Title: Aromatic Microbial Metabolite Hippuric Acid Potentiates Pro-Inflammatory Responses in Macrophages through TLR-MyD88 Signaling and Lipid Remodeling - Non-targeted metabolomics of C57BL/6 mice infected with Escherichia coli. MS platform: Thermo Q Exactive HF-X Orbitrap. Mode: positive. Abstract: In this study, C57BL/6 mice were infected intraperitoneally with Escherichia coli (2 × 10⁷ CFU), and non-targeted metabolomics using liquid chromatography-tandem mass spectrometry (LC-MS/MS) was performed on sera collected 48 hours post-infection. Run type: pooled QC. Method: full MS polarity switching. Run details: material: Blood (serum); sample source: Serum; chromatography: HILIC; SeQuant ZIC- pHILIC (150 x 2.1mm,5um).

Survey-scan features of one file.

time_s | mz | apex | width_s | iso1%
85 | 300.199 | 2.3e7 | 9 | 37
86 | 149.024 | 1.4e7 | 25 | -
87 | 454.292 | 2.3e7 | 18 | 25
87 | 325.140 | 1.8e7 | 17 | 17
87 | 159.077 | 1.7e7 | 19 | 5
87 | 381.203 | 7.3e6 | 17 | 22
90 | 243.184 | 1.9e7 | 20 | 30
97 | 123.081 | 6.8e6 | 22 | -
99 | 316.212 | 1.4e7 | 20 | -
103 | 55.148 | 7.3e6 | 4 | -
103 | 57.815 | 6.8e6 | 6 | -
105 | 526.294 | 1.2e7 | 19 | 29
105 | 358.369 | 9.1e6 | 15 | 22
106 | 502.294 | 9.0e6 | 18 | 32
106 | 533.327 | 8.6e6 | 17 | 30
107 | 568.341 | 1.1e8 | 18 | 34
107 | 302.197 | 1.4e7 | 12 | 19
107 | 174.149 | 1.1e7 | 19 | -
108 | 546.357 | 2.7e7 | 17 | 36
108 | 478.294 | 8.6e6 | 16 | 29
108 | 58.263 | 7.2e6 | 13 | -
108 | 480.279 | 7.0e6 | 20 | -
109 | 524.372 | 3.0e8 | 16 | 29
109 | 522.357 | 1.7e8 | 16 | 28
109 | 544.341 | 1.2e8 | 16 | 30
109 | 542.325 | 1.9e7 | 15 | 28
109 | 510.357 | 1.3e7 | 15 | 30
110 | 57.815 | 1.2e7 | 12 | -
110 | 58.262 | 7.7e6 | 17 | -
112 | 496.341 | 8.4e8 | 13 | 27
112 | 520.341 | 5.6e8 | 13 | 28
112 | 55.148 | 2.0e7 | 8 | -
112 | 57.815 | 1.4e7 | 15 | -
112 | 184.074 | 1.0e7 | 17 | 6
112 | 518.325 | 7.9e6 | 12 | 27
112 | 124.083 | 7.6e6 | 10 | -
112 | 192.160 | 7.2e6 | 3 | -
113 | 494.325 | 2.1e7 | 11 | 24
113 | 55.148 | 1.8e7 | 10 | -
114 | 216.196 | 1.1e7 | 10 | 12
115 | 55.148 | 1.8e7 | 6 | -
115 | 55.148 | 1.6e7 | 7 | -
116 | 468.310 | 6.6e6 | 7 | 21
117 | 192.160 | 1.1e8 | 6 | 10
117 | 195.123 | 3.9e7 | 4 | 8
117 | 151.097 | 3.4e7 | 3 | 6
117 | 194.082 | 3.0e7 | 4 | 9
117 | 168.123 | 2.5e7 | 3 | -
117 | 114.092 | 1.3e7 | 4 | 6
117 | 212.150 | 8.9e6 | 6 | -
118 | 181.026 | 1.7e7 | 15 | -
118 | 111.054 | 7.5e6 | 3 | -
119 | 190.108 | 1.3e7 | 3 | 8
121 | 212.096 | 1.3e8 | 10 | 8
121 | 104.071 | 2.7e7 | 6 | 6
121 | 171.113 | 2.0e7 | 12 | 8
121 | 118.087 | 7.2e6 | 8 | -
122 | 194.085 | 2.0e7 | 10 | 7
122 | 141.114 | 1.0e7 | 11 | 5
126 | 104.071 | 2.5e7 | 10 | -
138 | 192.160 | 1.3e7 | 13 | -
143 | 192.160 | 1.5e7 | 7 | -
149 | 202.181 | 1.4e7 | 7 | -
149 | 151.097 | 9.2e6 | 10 | -
150 | 192.160 | 1.7e7 | 11 | -
156 | 202.181 | 3.7e7 | 8 | -
156 | 135.102 | 6.7e6 | 6 | -
158 | 151.097 | 1.4e7 | 36 | 6
159 | 168.124 | 1.0e7 | 18 | 8
160 | 194.082 | 7.9e6 | 10 | -
163 | 168.124 | 9.1e6 | 27 | -
164 | 195.123 | 1.1e7 | 40 | -
164 | 194.082 | 8.2e6 | 7 | 11
165 | 496.341 | 2.4e8 | 35 | 26
165 | 520.341 | 1.5e8 | 39 | 29
165 | 123.056 | 3.4e7 | 7 | -
166 | 102.092 | 9.1e6 | 4 | 11
168 | 186.086 | 2.6e7 | 4 | -
168 | 50.544 | 7.6e6 | 8 | -
169 | 202.181 | 9.6e8 | 6 | 12
169 | 123.056 | 1.4e8 | 6 | 6
169 | 266.152 | 6.9e7 | 4 | 10
169 | 148.043 | 1.7e7 | 4 | -
169 | 111.054 | 1.5e7 | 4 | -
169 | 426.322 | 1.1e7 | 4 | 25
169 | 355.264 | 9.4e6 | 4 | 21
169 | 50.545 | 8.9e6 | 6 | -
170 | 153.066 | 1.1e8 | 3 | 7
170 | 247.108 | 1.9e7 | 4 | 12
170 | 154.050 | 1.3e7 | 4 | -
170 | 144.066 | 1.0e7 | 4 | -
170 | 136.040 | 7.4e6 | 4 | -
171 | 124.040 | 7.0e6 | 4 | -
172 | 118.087 | 8.7e6 | 9 | 7
177 | 212.096 | 3.6e7 | 10 | -
178 | 192.160 | 7.9e6 | 21 | -
178 | 260.186 | 6.8e6 | 9 | 13
184 | 135.102 | 7.4e6 | 31 | -
184 | 195.123 | 7.2e6 | 67 | -
185 | 118.087 | 9.3e6 | 13 | -
191 | 212.096 | 5.4e7 | 17 | -
191 | 104.071 | 1.3e7 | 6 | -
191 | 118.087 | 9.7e6 | 22 | -
191 | 151.097 | 8.9e6 | 61 | -
194 | 220.118 | 4.6e7 | 6 | -
198 | 104.071 | 1.3e7 | 8 | -
199 | 220.119 | 5.9e7 | 15 | 10
200 | 194.085 | 8.0e6 | 66 | 8
201 | 212.096 | 5.7e7 | 7 | 8
201 | 149.024 | 7.5e6 | 17 | -
206 | 212.096 | 5.2e7 | 9 | -
206 | 202.181 | 3.5e7 | 9 | -
206 | 153.066 | 1.0e7 | 9 | -
215 | 232.155 | 1.2e7 | 4 | -
218 | 153.066 | 9.2e6 | 18 | -
218 | 239.140 | 6.8e6 | 9 | -
224 | 232.155 | 3.1e7 | 9 | -
226 | 212.096 | 4.1e7 | 6 | -
226 | 132.066 | 7.6e6 | 6 | -
229 | 232.155 | 3.7e7 | 15 | 12
229 | 202.181 | 2.3e7 | 8 | -
230 | 104.071 | 1.5e7 | 6 | -
230 | 132.066 | 1.0e7 | 9 | 5
234 | 212.096 | 5.2e7 | 8 | -
236 | 104.071 | 1.6e7 | 11 | -
238 | 212.096 | 5.5e7 | 4 | -
242 | 135.102 | 8.1e6 | 55 | -
243 | 212.096 | 5.6e7 | 4 | -
243 | 114.067 | 3.8e7 | 6 | -
243 | 202.181 | 1.7e7 | 4 | -
243 | 220.118 | 7.5e6 | 4 | -
243 | 194.085 | 7.0e6 | 12 | -
243 | 239.140 | 6.7e6 | 9 | -
243 | 162.077 | 6.7e6 | 6 | -
244 | 104.071 | 1.5e7 | 7 | -
244 | 149.024 | 7.3e6 | 28 | -
247 | 162.077 | 8.5e6 | 12 | 7
248 | 114.066 | 1.3e8 | 4 | -
248 | 212.096 | 5.1e7 | 28 | -
251 | 141.066 | 1.1e7 | 15 | 6
252 | 151.097 | 9.1e6 | 42 | -
252 | 202.181 | 7.7e6 | 12 | -
253 | 114.067 | 2.4e8 | 8 | -
256 | 114.067 | 2.9e8 | 15 | 5
256 | 115.070 | 1.3e7 | 16 | 2
258 | 114.067 | 2.8e8 | 7 | 5
262 | 137.081 | 2.3e7 | 6 | -
265 | 104.071 | 1.6e7 | 9 | -
265 | 254.141 | 8.5e6 | 17 | 9
267 | 119.071 | 8.3e6 | 8 | -
267 | 101.060 | 7.9e6 | 8 | -
267 | 149.024 | 7.0e6 | 7 | -
270 | 104.071 | 1.6e7 | 7 | 5
272 | 218.139 | 9.9e6 | 10 | -
275 | 137.081 | 7.3e7 | 11 | 5
275 | 212.096 | 3.4e7 | 8 | -
275 | 154.108 | 2.0e7 | 15 | 5
275 | 281.141 | 1.8e7 | 16 | 10
275 | 119.071 | 1.3e7 | 12 | 5
275 | 101.060 | 1.2e7 | 12 | -
276 | 104.071 | 1.8e7 | 15 | -
276 | 135.102 | 8.6e6 | 51 | -
276 | 149.024 | 7.2e6 | 17 | -
276 | 83.049 | 7.1e6 | 13 | 6
276 | 61.040 | 6.9e6 | 4 | -
280 | 114.067 | 2.9e7 | 7 | -
280 | 218.139 | 1.6e7 | 8 | -
280 | 171.113 | 6.7e6 | 66 | -
281 | 121.072 | 7.1e6 | 3 | -
283 | 61.040 | 9.5e7 | 3 | -
284 | 218.139 | 1.8e7 | 4 | 11
287 | 61.040 | 1.6e8 | 6 | -
287 | 102.067 | 7.6e6 | 7 | -
288 | 61.040 | 2.1e8 | 4 | -
288 | 121.072 | 1.5e8 | 10 | -
289 | 61.040 | 2.2e8 | 4 | -
291 | 61.040 | 2.9e8 | 3 | -
296 | 85.132 | 1.7e7 | 8 | -
296 | 102.066 | 1.4e7 | 12 | -
297 | 61.040 | 3.6e8 | 4 | 1
299 | 121.072 | 1.8e8 | 12 | 2
299 | 166.087 | 9.1e6 | 6 | -
300 | 61.040 | 3.3e8 | 7 | 0
300 | 85.132 | 2.5e7 | 6 | -
300 | 76.076 | 9.3e6 | 11 | -
300 | 137.046 | 8.7e6 | 6 | -
302 | 121.072 | 1.3e8 | 14 | -
302 | 102.067 | 1.3e7 | 16 | -
305 | 85.132 | 3.7e7 | 6 | -
305 | 166.087 | 3.4e7 | 6 | 8
305 | 114.067 | 1.1e7 | 10 | -
307 | 120.081 | 2.2e7 | 6 | -
308 | 61.040 | 2.7e8 | 11 | 0
309 | 85.132 | 4.4e7 | 5 | -
311 | 166.087 | 1.1e8 | 7 | -
311 | 120.081 | 4.9e7 | 6 | -
311 | 137.046 | 1.3e7 | 17 | 4
311 | 135.102 | 7.4e6 | 10 | -
312 | 114.067 | 1.5e7 | 16 | -
314 | 85.132 | 5.8e7 | 3 | -
314 | 76.076 | 2.2e7 | 5 | -
315 | 61.040 | 1.4e8 | 6 | -
315 | 120.081 | 7.1e7 | 5 | -
315 | 151.097 | 9.6e6 | 24 | -
315 | 168.123 | 6.7e6 | 16 | -
318 | 76.076 | 2.7e7 | 7 | -
318 | 198.088 | 8.8e6 | 10 | -
319 | 166.087 | 2.2e8 | 8 | 10
319 | 85.132 | 8.6e7 | 9 | -
319 | 135.102 | 7.8e6 | 18 | 7
320 | 120.081 | 9.2e7 | 10 | 9
320 | 212.096 | 3.8e7 | 20 | -
320 | 144.102 | 9.3e6 | 15 | -
320 | 103.055 | 8.0e6 | 23 | 10
321 | 61.040 | 1.4e8 | 11 | -
321 | 76.076 | 2.7e7 | 15 | 3
321 | 129.105 | 1.4e7 | 12 | -
323 | 121.072 | 4.3e7 | 5 | -
325 | 85.132 | 9.1e7 | 6 | 3
325 | 176.114 | 3.9e7 | 18 | -
326 | 120.081 | 8.7e7 | 5 | -
326 | 85.132 | 8.4e7 | 5 | 3
326 | 104.071 | 1.1e7 | 25 | -
326 | 189.087 | 9.3e6 | 3 | -
326 | 171.113 | 8.1e6 | 15 | -
328 | 85.132 | 9.0e7 | 8 | 3
328 | 121.072 | 4.4e7 | 8 | -
328 | 198.088 | 1.1e7 | 11 | 8
328 | 130.050 | 6.9e6 | 6 | -
329 | 61.040 | 1.3e8 | 5 | -
332 | 61.040 | 1.4e8 | 3 | -
332 | 85.132 | 6.6e7 | 10 | -
332 | 212.096 | 3.3e7 | 7 | -
333 | 118.087 | 2.2e7 | 3 | 5
333 | 104.071 | 1.3e7 | 3 | -
333 | 198.088 | 1.2e7 | 6 | -
333 | 189.087 | 1.1e7 | 9 | -
333 | 129.105 | 9.6e6 | 5 | -
335 | 61.040 | 1.4e8 | 5 | -
335 | 204.124 | 2.0e7 | 6 | -
336 | 118.087 | 6.5e7 | 5 | -
337 | 76.076 | 8.1e6 | 8 | -
338 | 61.040 | 1.1e8 | 5 | -
338 | 151.097 | 9.0e6 | 14 | -
338 | 135.102 | 7.4e6 | 79 | -
339 | 112.051 | 2.0e7 | 11 | -
339 | 104.071 | 1.4e7 | 8 | -
342 | 189.087 | 1.1e7 | 8 | -
343 | 118.087 | 3.3e8 | 9 | 4
343 | 61.040 | 1.2e8 | 8 | -
345 | 61.040 | 1.1e8 | 10 | -
346 | 112.051 | 2.0e7 | 8 | 4
346 | 132.102 | 1.6e7 | 5 | -
346 | 176.114 | 8.1e6 | 15 | -
350 | 121.072 | 2.8e7 | 11 | -
351 | 118.087 | 6.7e8 | 8 | -
351 | 132.102 | 4.8e7 | 5 | -
352 | 189.087 | 2.0e7 | 6 | -
355 | 130.050 | 1.1e7 | 27 | -
356 | 118.086 | 1.2e9 | 7 | 0
356 | 189.087 | 2.2e7 | 16 | 8
358 | 132.102 | 1.7e8 | 6 | -
359 | 86.097 | 2.9e7 | 7 | -
360 | 118.089 | 1.1e7 | 17 | -
360 | 85.029 | 8.0e6 | 11 | -
362 | 118.086 | 1.3e9 | 3 | 6
362 | 194.085 | 1.0e7 | 12 | -
364 | 118.087 | 1.3e9 | 9 | 6
364 | 86.097 | 4.2e7 | 6 | -
365 | 204.124 | 6.4e8 | 20 | 0
367 | 132.102 | 3.2e8 | 7 | 7
367 | 205.127 | 6.4e7 | 21 | 6
368 | 139.119 | 3.3e7 | 21 | -
368 | 118.084 | 8.1e6 | 5 | -
371 | 61.040 | 2.9e7 | 9 | -
372 | 118.087 | 1.1e9 | 12 | -
372 | 212.096 | 1.3e8 | 18 | -
372 | 194.085 | 1.4e7 | 10 | -
372 | 130.087 | 8.4e6 | 7 | -
374 | 104.071 | 3.0e7 | 33 | -
378 | 61.040 | 1.8e7 | 8 | 2
378 | 149.024 | 7.5e6 | 37 | -
379 | 86.097 | 5.9e7 | 10 | -
380 | 194.085 | 1.6e7 | 8 | -
380 | 130.087 | 7.6e6 | 14 | -
381 | 214.091 | 7.3e6 | 19 | -
382 | 92.111 | 1.1e7 | 9 | -
383 | 86.097 | 5.9e7 | 7 | 6
385 | 132.102 | 2.8e8 | 20 | 6
385 | 86.097 | 6.3e7 | 6 | 6
385 | 139.119 | 4.8e7 | 8 | 1
385 | 194.085 | 1.6e7 | 5 | -
385 | 138.055 | 1.6e7 | 3 | -
385 | 209.093 | 8.1e6 | 6 | 13
386 | 92.111 | 1.3e7 | 7 | -
387 | 150.059 | 3.9e7 | 5 | -
389 | 132.102 | 2.6e8 | 9 | 0
389 | 86.097 | 6.0e7 | 10 | -
389 | 171.113 | 1.4e7 | 46 | 9
389 | 92.111 | 1.2e7 | 7 | -
390 | 138.055 | 3.7e7 | 6 | -
390 | 104.071 | 3.4e7 | 10 | -
390 | 156.073 | 1.8e7 | 5 | -
390 | 194.085 | 1.6e7 | 6 | -
390 | 133.032 | 1.2e7 | 5 | -
391 | 118.087 | 9.6e7 | 7 | -
392 | 150.059 | 1.1e8 | 6 | 7
392 | 248.150 | 1.9e7 | 17 | -
394 | 138.055 | 4.5e7 | 7 | 7
395 | 104.071 | 3.8e7 | 11 | -
396 | 118.087 | 5.0e7 | 5 | -
396 | 133.032 | 2.8e7 | 6 | -
397 | 171.113 | 1.5e7 | 54 | -
399 | 150.059 | 2.2e8 | 9 | 0
399 | 133.032 | 3.4e7 | 11 | 5
399 | 149.024 | 7.7e6 | 18 | -
400 | 156.073 | 5.3e7 | 18 | -
400 | 61.040 | 1.3e7 | 5 | -
400 | 151.062 | 1.1e7 | 17 | 2
400 | 104.053 | 9.0e6 | 10 | -
400 | 138.049 | 7.0e6 | 12 | -
403 | 104.071 | 6.0e7 | 6 | 5
405 | 150.059 | 2.0e8 | 10 | -
405 | 104.071 | 7.6e7 | 5 | 4
407 | 61.040 | 1.9e7 | 11 | -
408 | 112.051 | 9.2e6 | 5 | -
411 | 204.124 | 1.4e7 | 6 | -
411 | 190.108 | 8.0e6 | 59 | 7
412 | 104.071 | 1.6e8 | 8 | -
413 | 61.040 | 7.1e6 | 5 | -
414 | 204.124 | 1.5e7 | 7 | -
415 | 104.071 | 1.8e8 | 10 | 5
415 | 112.051 | 2.7e7 | 9 | 4
415 | 244.093 | 1.9e7 | 12 | 10
415 | 261.145 | 7.7e6 | 8 | 10
416 | 175.072 | 7.3e6 | 7 | 6
418 | 206.101 | 2.0e7 | 7 | 7
420 | 148.097 | 7.6e6 | 9 | -
421 | 118.087 | 6.8e7 | 8 | -
421 | 409.188 | 8.6e6 | 12 | 27
422 | 205.098 | 1.9e8 | 16 | 12
423 | 188.071 | 1.7e8 | 13 | 12
423 | 146.060 | 1.1e7 | 13 | 8
424 | 227.080 | 7.8e6 | 16 | 9
425 | 194.085 | 1.3e7 | 6 | -
425 | 133.061 | 1.0e7 | 7 | -
425 | 149.024 | 7.3e6 | 15 | -
426 | 148.097 | 8.4e6 | 10 | -
427 | 214.091 | 9.8e6 | 117 | -
429 | 130.087 | 2.6e7 | 8 | -
429 | 72.081 | 1.5e7 | 6 | -
431 | 118.087 | 3.8e8 | 11 | 4
431 | 124.100 | 1.6e7 | 6 | -
432 | 212.096 | 2.1e8 | 66 | 8
432 | 133.061 | 2.8e7 | 7 | -
432 | 149.024 | 6.9e6 | 19 | -
433 | 115.051 | 1.8e7 | 6 | -
433 | 116.071 | 1.6e7 | 3 | 10
434 | 130.087 | 2.7e7 | 8 | 6
436 | 133.061 | 1.7e8 | 7 | 0
436 | 116.071 | 1.1e8 | 3 | 2
436 | 72.081 | 3.4e7 | 3 | 4
436 | 124.100 | 2.9e7 | 9 | -
436 | 119.090 | 2.1e7 | 9 | 3
437 | 118.087 | 3.4e8 | 10 | 0
437 | 122.085 | 2.8e7 | 4 | -
437 | 72.081 | 2.6e7 | 12 | 5
439 | 115.051 | 6.9e7 | 6 | 3
439 | 90.055 | 1.6e7 | 7 | 3
439 | 134.064 | 7.9e6 | 7 | 16
440 | 104.071 | 3.0e7 | 15 | -
441 | 122.085 | 9.0e7 | 4 | -
441 | 115.051 | 6.5e7 | 8 | 3
445 | 116.071 | 7.5e8 | 6 | 6
445 | 122.085 | 1.4e8 | 12 | -
449 | 70.065 | 1.4e7 | 15 | -
450 | 290.160 | 1.1e7 | 10 | 13
451 | 116.071 | 6.9e8 | 7 | 0
451 | 149.024 | 6.7e6 | 7 | -
452 | 194.085 | 1.2e7 | 9 | -
453 | 116.071 | 4.6e8 | 8 | -
454 | 170.093 | 5.4e7 | 6 | 8
454 | 146.082 | 1.1e7 | 8 | 8
455 | 171.169 | 7.2e7 | 5 | -
455 | 149.024 | 6.9e6 | 7 | -
457 | 143.082 | 7.2e6 | 6 | -
457 | 130.159 | 6.6e6 | 20 | 7
459 | 162.113 | 5.8e8 | 6 | 5
459 | 171.169 | 3.3e8 | 4 | -
461 | 194.085 | 1.3e7 | 13 | -
462 | 169.036 | 2.1e7 | 8 | 5
462 | 143.082 | 8.5e6 | 6 | -
463 | 189.124 | 1.9e7 | 10 | 9
466 | 136.076 | 1.2e7 | 3 | -
467 | 162.113 | 1.1e9 | 8 | 8
467 | 171.169 | 6.6e8 | 8 | 6
467 | 146.118 | 3.3e7 | 6 | -
469 | 192.109 | 2.7e7 | 6 | -
470 | 104.071 | 5.0e7 | 16 | -
470 | 122.085 | 3.1e7 | 4 | -
